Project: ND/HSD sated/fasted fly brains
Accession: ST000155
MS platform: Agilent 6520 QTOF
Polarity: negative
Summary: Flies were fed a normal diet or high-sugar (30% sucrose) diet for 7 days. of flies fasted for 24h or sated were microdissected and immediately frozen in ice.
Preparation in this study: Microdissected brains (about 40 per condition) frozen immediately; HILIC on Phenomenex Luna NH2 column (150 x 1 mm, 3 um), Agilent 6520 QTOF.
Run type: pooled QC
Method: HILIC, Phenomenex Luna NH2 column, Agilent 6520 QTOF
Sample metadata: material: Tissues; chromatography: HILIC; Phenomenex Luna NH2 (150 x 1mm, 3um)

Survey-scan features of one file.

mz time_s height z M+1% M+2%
247.053 2143 1.1e3 - - -
691.975 2144 1.0e3 - - -
265.149 2146 8.1e2 - - -
254.906 2147 1.0e3 - - -
212.915 2148 8.3e2 - - -
358.877 2148 7.5e2 - - -
247.049 2149 1.2e3 - - -
412.827 2151 8.5e2 - - -
150.936 2152 1.0e3 - - -
233.045 2153 1.5e3 - - -
310.901 2154 1.5e3 - - -
312.910 2154 1.0e3 - - -
176.929 2155 1.1e3 - - -
209.931 2155 7.5e2 - - -
330.919 2156 7.2e2 - - -
177.042 2157 9.7e2 - - -
358.880 2158 9.1e2 - - -
214.912 2159 1.0e3 - - -
417.079 2160 9.8e2 - - -
247.052 2161 1.4e3 - - -
435.083 2161 1.4e3 - - -
285.043 2161 1.0e3 - - -
294.892 2164 7.4e2 - - -
265.145 2167 7.9e2 - - -
138.939 2168 1.0e3 - - -
285.046 2172 1.2e3 - - -
265.149 2173 7.4e2 - - -
176.982 2174 7.4e2 - - -
312.903 2175 1.0e3 - - -
364.885 2176 8.4e2 - - -
293.892 2176 7.7e2 - - -
352.856 2180 1.2e3 - - -
1030.006 2182 7.4e2 - - -
358.876 2185 8.7e2 - - -
234.924 2188 1.2e3 - - -
138.942 2192 7.6e2 - - -
364.889 2193 7.4e2 - - -
285.048 2194 1.1e3 - - -
234.921 2195 1.3e3 - - -
212.910 2195 8.3e2 - - -
358.879 2195 8.2e2 - - -
129.091 2195 8.0e2 - - -
177.042 2196 1.0e3 - - -
214.911 2197 8.5e2 - - -
199.167 2197 7.6e2 - - -
352.859 2198 9.6e2 - - -
691.976 2203 1.0e3 - - -
285.095 2205 1.2e3 - - -
254.905 2205 7.9e2 - - -
397.862 2206 1.1e3 - - -
233.046 2208 1.4e3 - - -
310.898 2209 1.3e3 - - -
176.980 2212 7.4e2 - - -
